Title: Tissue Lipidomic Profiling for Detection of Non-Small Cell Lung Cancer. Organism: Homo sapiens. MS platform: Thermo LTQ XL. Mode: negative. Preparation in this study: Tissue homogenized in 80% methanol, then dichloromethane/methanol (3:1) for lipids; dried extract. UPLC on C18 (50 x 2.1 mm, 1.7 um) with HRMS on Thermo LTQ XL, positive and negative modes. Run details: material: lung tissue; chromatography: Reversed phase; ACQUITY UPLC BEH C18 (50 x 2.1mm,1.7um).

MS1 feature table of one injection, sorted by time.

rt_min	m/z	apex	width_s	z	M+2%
0.53	172.022	1.2e6	7	-	-
0.55	187.041	2.9e6	8	1	-
0.55	505.186	2.7e6	8	1	-
0.55	353.161	1.5e6	7	1	-
0.55	138.019	1.3e6	6	-	-
0.57	173.104	4.5e6	15	-	-
0.57	235.101	3.4e6	8	-	-
0.57	131.082	1.5e6	15	-	-
0.57	223.101	1.4e6	8	-	-
0.57	259.023	1.3e6	15	-	-
0.58	267.114	2.1e6	5	1	-
0.58	271.104	1.6e6	7	1	-
0.58	290.037	1.2e6	8	-	-
0.60	154.061	5.0e6	10	1	-
0.60	199.092	1.6e6	7	1	-
0.60	228.064	1.2e6	13	-	-
0.64	666.061	3.4e7	8	1	13
0.64	265.148	9.7e6	7	1	5
0.64	132.029	2.0e6	10	1	-
0.64	664.066	1.9e6	8	1	-
0.68	133.013	2.1e6	12	1	-
0.70	311.169	5.0e6	8	1	5
0.70	309.175	2.6e6	8	1	-
0.72	619.290	5.0e6	8	1	7
0.72	555.273	1.4e6	7	1	-
0.72	544.269	1.3e6	8	1	-
0.74	353.201	1.8e6	8	1	5
0.74	595.290	1.5e6	8	1	6
0.74	520.269	1.2e6	8	1	-
0.76	319.228	2.9e6	8	1	3
0.78	325.185	7.5e6	8	1	4
0.78	507.273	6.5e6	8	1	5
0.78	524.279	2.5e6	7	1	-
0.80	293.180	7.2e6	7	1	5
0.80	588.332	2.2e6	8	1	7
0.80	250.145	2.0e6	7	1	-
0.82	500.279	1.5e7	8	1	5
0.82	557.289	1.2e6	8	1	-
0.83	564.332	4.2e6	7	1	6
0.83	528.274	2.7e6	7	1	6
0.85	191.019	4.4e6	16	1	2
0.85	476.279	2.2e6	9	1	5
0.87	339.200	6.0e6	8	1	4
0.87	571.290	3.5e6	8	1	6
0.89	522.284	9.4e6	9	1	4
0.89	597.306	2.9e6	9	1	8
0.89	299.259	2.5e6	7	1	-
0.89	337.206	1.8e6	7	1	-
0.91	483.273	5.3e6	8	1	-
0.93	509.289	1.4e7	9	1	5
0.95	489.278	4.3e6	7	1	6
1.01	540.332	4.7e7	8	1	5
1.01	528.310	2.5e6	7	1	15
1.01	391.226	2.0e6	7	1	-
1.01	480.310	1.7e6	8	1	6
1.05	566.347	7.8e6	8	1	6
1.05	321.211	1.5e6	10	1	4
1.07	452.279	1.6e7	8	1	3
1.10	478.294	1.1e7	9	1	2
1.13	524.336	2.3e6	7	1	-
1.14	489.278	1.8e6	7	1	11
1.16	375.231	2.0e6	7	1	-
1.18	599.322	3.5e7	7	1	7
1.18	526.352	2.7e6	8	1	8
1.18	219.045	1.6e6	9	-	-
1.20	436.284	3.4e7	7	1	3
1.20	524.300	1.4e7	8	1	5
1.20	390.269	3.3e6	6	1	5
1.20	401.247	2.3e6	6	1	-
1.20	778.401	2.2e6	8	1	12
1.20	552.368	1.6e6	8	1	6
1.20	279.089	1.5e6	10	1	-
1.20	173.008	1.5e6	9	1	-
1.24	462.300	6.6e6	8	1	5
1.26	511.305	6.2e6	8	1	6
1.26	271.228	2.2e6	8	1	-
1.34	404.105	2.6e6	20	1	4
1.40	297.244	1.4e6	9	1	-
1.42	568.363	2.9e7	8	1	7
1.42	371.137	9.4e6	16	1	4
1.42	451.284	8.4e6	7	1	9
1.42	369.301	3.8e6	6	1	-
1.42	341.126	3.7e6	15	1	-
1.42	601.337	1.6e6	7	1	15
1.44	181.071	5.4e7	10	1	1
1.44	419.257	3.1e7	7	1	3
1.44	303.233	2.6e7	7	1	2
1.44	450.300	5.2e6	8	1	-
1.44	341.109	3.9e6	13	1	4
1.44	387.115	3.4e6	14	1	4
1.44	227.077	3.1e6	10	1	-
1.44	370.141	2.6e6	16	-	-
1.45	112.984	1.3e7	56	-	-
1.45	128.009	3.5e6	12	1	-
1.45	293.176	2.2e6	12	1	-
1.45	163.060	2.1e6	10	1	-
1.45	339.200	1.9e6	13	1	6
1.45	349.242	1.5e6	7	1	-
1.45	151.060	1.5e6	13	-	-
1.47	597.367	2.7e6	8	1	-
1.47	329.249	1.4e6	7	1	-
1.49	480.310	1.6e8	8	1	4
1.49	662.390	8.4e6	7	1	8
1.49	822.427	7.3e6	8	1	11
1.51	342.248	9.0e6	7	1	5
1.51	285.244	1.9e6	7	1	-
1.51	325.185	1.7e6	13	-	-
1.51	265.148	1.5e6	13	1	-
1.51	537.417	1.2e6	12	1	-
1.53	217.048	1.3e7	14	1	31
1.53	667.534	8.3e6	6	1	10
1.53	519.335	6.7e6	7	1	6
1.53	666.537	2.0e6	6	-	-
1.53	279.233	2.0e6	6	1	-
1.53	506.325	1.8e6	7	1	17
1.53	518.339	1.7e6	7	-	-
1.53	427.287	1.5e6	8	1	-
1.53	126.904	1.2e6	16	-	-
1.57	355.322	5.0e6	6	1	-
1.71	554.384	1.2e6	9	1	6
1.73	464.315	2.4e7	8	1	4
1.73	806.432	1.5e6	8	1	12
1.81	466.332	1.9e6	8	1	4
1.83	455.103	2.6e6	18	1	-
1.94	248.961	1.8e6	7	1	-
2.02	491.321	2.6e6	8	1	4
2.04	181.071	1.8e7	9	1	1
2.04	217.048	1.1e7	9	1	32
2.04	370.141	1.6e6	12	-	-
2.04	128.009	1.5e6	12	1	-
2.06	371.137	6.2e6	12	1	3
2.06	341.126	2.7e6	12	1	2
2.06	768.483	1.2e6	7	1	-
2.06	281.249	1.2e6	7	1	-
2.10	477.305	1.3e6	7	1	-
2.12	112.984	1.0e7	26	-	-
2.20	505.336	1.3e6	7	1	9
2.22	465.305	5.7e7	8	1	4
2.22	647.385	6.6e6	7	1	9
2.22	170.832	5.6e6	8	1	54
2.22	807.422	4.1e6	7	1	15
2.22	126.904	1.2e6	21	-	-
2.24	168.835	3.7e6	8	-	-
2.43	561.381	1.5e6	9	1	9
2.49	479.321	3.0e6	8	1	5
2.69	591.391	2.7e6	8	1	8
2.71	455.103	3.4e6	34	-	-
2.73	112.984	1.0e7	18	-	-
2.73	295.065	3.8e6	36	-	-
2.83	493.337	6.8e6	9	1	4
2.89	248.960	1.4e6	93	-	-
2.97	244.067	1.4e6	10	1	-
2.97	465.341	1.4e6	8	1	-
2.99	181.071	3.5e7	8	1	1
2.99	217.048	2.2e7	8	1	34
2.99	371.137	9.1e6	8	1	3
2.99	377.086	6.6e6	10	1	32
2.99	341.110	4.5e6	8	1	3
2.99	387.115	4.0e6	8	1	4
2.99	341.126	3.4e6	9	1	2
2.99	128.009	3.2e6	8	1	-
2.99	370.141	2.3e6	8	-	-
2.99	283.265	1.9e6	7	1	-
2.99	279.090	1.8e6	8	1	-
2.99	227.077	1.5e6	8	1	-
2.99	163.060	1.5e6	8	1	-
3.00	126.904	2.1e6	10	-	-
3.04	112.984	1.5e7	10	1	-
3.04	295.065	8.9e6	10	1	2
3.04	507.352	3.3e6	9	1	4
3.28	112.984	9.0e6	8	-	-
3.36	112.984	9.2e6	12	-	-
3.44	455.103	4.5e6	49	1	4
3.57	817.504	4.4e6	8	1	15
3.63	112.984	9.7e6	29	-	-
3.77	793.504	4.9e6	7	1	13
3.77	446.377	2.1e6	6	1	5
3.92	769.504	1.7e7	7	1	13
3.96	905.520	1.5e6	8	1	17
4.18	881.520	3.2e6	11	1	16
4.18	795.519	1.4e6	11	1	-
4.25	819.520	5.2e6	13	1	-
4.28	112.984	9.1e6	21	-	-
4.32	719.536	1.9e7	11	1	11
4.32	857.520	3.5e6	11	1	17
4.39	722.499	1.9e6	9	1	-
4.43	620.452	2.1e6	8	1	-
4.43	552.464	1.5e6	8	1	-
4.46	745.552	2.9e7	8	1	11
4.46	821.535	1.8e6	13	1	13
4.49	795.519	8.6e6	8	1	14
4.49	798.530	3.3e6	10	1	10
4.53	874.562	2.8e6	12	1	18
4.53	748.515	1.8e6	15	1	11
4.56	769.504	6.2e6	8	1	-
4.56	877.217	1.8e6	10	1	67
4.60	824.546	4.4e6	10	1	13
4.60	239.060	1.5e6	10	-	-
4.60	794.510	1.2e6	8	-	-
4.63	881.520	6.7e6	8	1	19
4.70	1151.708	4.3e6	9	1	28
4.70	191.019	3.5e6	11	1	-
4.70	775.533	3.0e6	11	1	6
4.70	806.499	2.6e6	15	-	-
4.70	1113.636	2.1e6	21	1	22
4.81	371.137	1.2e7	14	1	4
4.81	341.126	4.3e6	12	-	-
4.81	370.141	3.6e6	14	-	-
4.85	771.520	2.7e8	8	1	13
4.85	112.984	2.2e7	12	1	-
4.85	786.509	2.2e7	8	1	14
4.85	745.504	1.9e7	8	1	8
4.85	295.065	1.8e7	10	1	2
4.85	850.561	1.1e7	8	1	15
4.85	778.516	8.9e6	8	1	25
4.85	744.498	7.9e6	8	-	-
4.85	742.549	4.4e6	10	1	-
4.85	832.514	4.3e6	12	-	-
4.85	383.353	4.1e6	8	1	-
4.85	235.063	3.8e6	10	-	-
4.85	710.478	3.8e6	8	1	-
4.85	769.503	2.8e6	10	1	-
4.85	907.535	1.5e6	12	1	-
4.88	341.109	1.3e8	8	1	3
4.88	181.071	1.1e8	10	1	1
4.88	387.115	1.0e8	8	1	3
4.88	793.504	6.8e7	8	1	27
4.88	736.493	2.2e7	8	1	20
4.88	455.102	1.5e7	8	1	-
4.88	575.413	1.2e7	8	1	10
4.88	800.546	6.7e6	12	1	16
4.88	227.077	5.9e6	12	1	-
4.88	470.127	5.4e6	8	-	-
4.88	163.060	4.0e6	10	1	-
4.88	782.535	3.5e6	10	-	-
4.88	531.350	3.5e6	10	1	-
4.88	248.960	3.0e6	10	-	-
4.88	206.972	2.9e6	8	-	-
4.88	279.989	2.8e6	6	-	-
4.88	574.417	2.7e6	8	-	-
4.88	764.524	2.7e6	8	-	-
4.88	178.977	2.4e6	8	-	-
4.88	174.955	2.1e6	8	-	-
4.88	426.126	2.0e6	8	-	-
4.88	766.540	2.0e6	10	1	-
4.88	325.185	1.7e6	12	1	-
4.88	251.035	1.6e6	8	-	-
4.88	531.174	1.5e6	8	-	-
4.88	562.230	1.3e6	10	-	-
4.91	377.086	6.4e7	10	1	30
4.91	807.504	2.9e7	8	1	12
4.91	404.105	1.8e7	10	1	3
4.91	819.519	1.2e7	8	1	-
4.91	733.551	9.0e6	8	1	9
4.91	909.551	4.5e6	8	1	17
4.91	126.904	2.8e6	14	-	-
4.91	561.228	2.0e6	12	-	-
4.91	588.477	1.7e6	8	1	-
4.91	339.200	1.6e6	14	1	-
4.91	718.482	1.4e6	10	1	-
4.91	733.504	1.4e6	8	-	-
4.91	560.229	1.3e6	10	-	-
4.91	565.231	1.3e6	8	-	-
4.91	611.390	1.2e6	12	1	-
4.91	757.504	1.2e6	8	-	-
4.95	857.521	5.0e8	6	1	15
4.95	821.535	8.4e7	8	1	14
4.95	883.536	7.3e7	12	1	16
4.95	217.048	3.5e7	8	1	32
4.95	797.534	2.2e7	14	1	13
4.95	833.519	1.3e7	8	1	-
4.95	244.067	2.7e6	8	-	-
4.95	265.148	1.9e6	14	1	-
4.95	690.509	1.6e6	10	-	-
4.95	214.382	1.4e6	6	-	-
4.98	191.019	1.8e7	10	1	-
4.98	173.008	7.9e6	8	-	-
4.98	279.089	4.6e6	8	1	-
4.98	325.078	1.7e6	8	-	-
4.98	231.931	1.6e6	16	-	-
4.98	759.518	1.6e6	8	-	-
4.98	278.093	1.3e6	8	-	-
4.98	187.941	1.2e6	8	-	-
4.98	129.018	1.2e6	18	-	-
5.08	826.562	2.2e7	10	1	14
5.08	782.499	4.0e6	10	1	12
5.15	762.508	4.2e6	8	1	12
5.15	808.515	2.8e6	12	1	14
5.19	833.520	1.6e7	12	1	16
5.19	719.488	5.2e6	10	1	11
5.19	377.086	1.8e6	20	1	33
5.19	404.105	1.7e6	18	1	-
5.22	769.504	8.5e6	10	1	-
5.22	763.562	3.1e6	10	1	11
5.25	859.536	1.7e7	12	1	15
5.29	795.519	4.0e6	12	1	-
5.32	758.499	6.1e6	12	1	12
5.38	788.547	2.3e6	10	1	13
5.38	823.550	1.1e6	12	1	19
5.42	850.562	2.4e7	10	1	20
5.42	738.509	5.2e6	12	1	12
5.42	295.065	3.6e6	18	1	2
5.42	784.515	2.6e6	16	1	14
5.45	112.984	6.8e6	26	-	-
5.49	745.504	1.7e7	10	1	-
5.49	371.137	1.4e6	22	-	-
5.52	876.577	3.5e6	10	1	18
5.52	1068.670	1.8e6	10	1	20
5.52	404.105	1.7e6	8	-	-
5.52	836.582	1.5e6	10	1	-
5.52	455.102	1.2e6	28	1	-
5.55	571.470	2.2e6	8	-	-
5.59	771.519	1.6e7	8	1	-
5.59	622.467	1.2e7	8	1	9
5.59	554.480	1.2e7	8	1	8
5.59	544.451	2.1e6	8	1	33
5.59	749.527	1.7e6	8	-	-
5.66	815.554	4.2e6	8	1	10
5.66	885.550	2.1e6	12	1	14
5.70	747.568	2.1e8	10	1	11
5.70	750.530	1.9e7	10	1	11
5.70	871.534	4.0e6	8	1	17
5.70	687.544	4.0e6	10	1	11
5.73	773.535	1.0e8	10	1	13
5.73	843.540	2.0e6	10	1	15
5.76	580.495	3.5e7	8	1	8
5.76	648.483	2.6e7	8	1	9
5.76	747.518	2.1e7	10	1	-
5.76	746.514	1.8e7	12	-	-
5.76	570.466	7.5e6	8	1	32
5.76	597.486	5.2e6	8	1	-
5.76	869.556	3.6e6	10	1	-
5.76	906.617	3.2e6	10	1	17
5.79	928.593	1.2e6	10	1	25
5.82	762.509	9.9e6	10	1	17
5.82	773.582	3.4e6	10	1	11
5.85	826.563	1.0e8	10	1	14
5.85	951.235	3.4e6	8	1	80
5.85	313.079	2.0e6	8	-	-
5.85	165.040	1.8e6	8	-	-
5.85	239.059	1.7e6	8	-	-
5.85	223.028	1.5e6	8	-	-
5.89	720.498	6.7e6	12	1	-
5.89	788.525	6.0e6	12	1	16
5.92	852.577	2.7e7	10	1	16
5.96	776.546	2.7e7	20	1	12
5.99	112.984	7.3e6	24	-	-
5.99	295.065	3.8e6	12	1	-
5.99	834.567	2.2e6	8	1	14
5.99	885.551	1.9e6	10	1	19
5.99	659.515	1.6e6	12	1	11
6.03	909.551	3.6e6	10	1	21
6.09	878.593	1.4e6	16	1	15
6.13	802.563	1.5e8	12	1	13
6.13	834.531	6.1e7	10	1	-
6.13	810.528	1.9e6	17	1	-
6.13	742.540	1.3e6	12	1	-
6.13	870.548	1.3e6	12	1	14
6.16	173.008	2.3e6	15	-	-
6.20	744.565	2.6e6	8	1	12
6.23	828.578	5.4e7	10	1	15
6.27	809.520	2.8e6	8	-	-
6.27	699.498	1.8e6	8	1	-
6.27	920.588	1.6e6	8	1	-
6.27	821.534	1.4e6	8	1	-
6.27	688.493	1.3e6	10	1	-
6.30	749.583	2.2e7	10	1	11
6.30	738.509	2.2e7	13	1	12
6.30	836.539	1.4e7	11	1	7
6.37	734.498	1.2e6	11	1	-
6.41	885.552	1.6e8	15	1	16
6.41	764.524	1.9e7	13	1	14
6.41	568.495	7.9e6	8	1	8
6.44	911.566	1.7e6	17	1	17
6.51	810.567	1.9e7	10	1	14
6.51	721.504	1.5e7	10	1	12
6.51	761.582	2.8e6	13	1	12
6.51	852.577	2.0e6	15	1	-
6.55	746.514	4.3e7	13	-	-
6.55	760.514	1.2e7	15	1	13
6.55	764.549	3.8e6	6	1	-
6.58	810.530	4.0e7	17	1	15
6.58	828.577	1.3e7	11	1	15
6.62	747.519	5.4e7	17	1	10
6.62	191.019	1.5e7	44	1	-
6.62	836.545	8.3e6	17	1	13
6.62	836.583	3.8e6	12	1	-
6.62	929.598	1.7e6	14	1	17
6.65	714.509	2.2e7	12	1	11
6.65	772.530	9.7e6	10	-	-
6.69	854.593	2.8e6	14	1	-
6.69	790.564	2.7e6	12	1	14
6.72	740.525	2.8e7	10	1	13
6.72	861.551	2.2e7	21	1	16
6.72	797.535	3.4e6	12	1	14
6.72	840.577	2.6e6	10	1	15
6.79	773.535	1.6e7	17	1	-
6.83	812.582	1.8e7	11	1	14
6.86	786.567	4.7e6	11	1	-
6.89	838.598	1.7e7	11	1	16
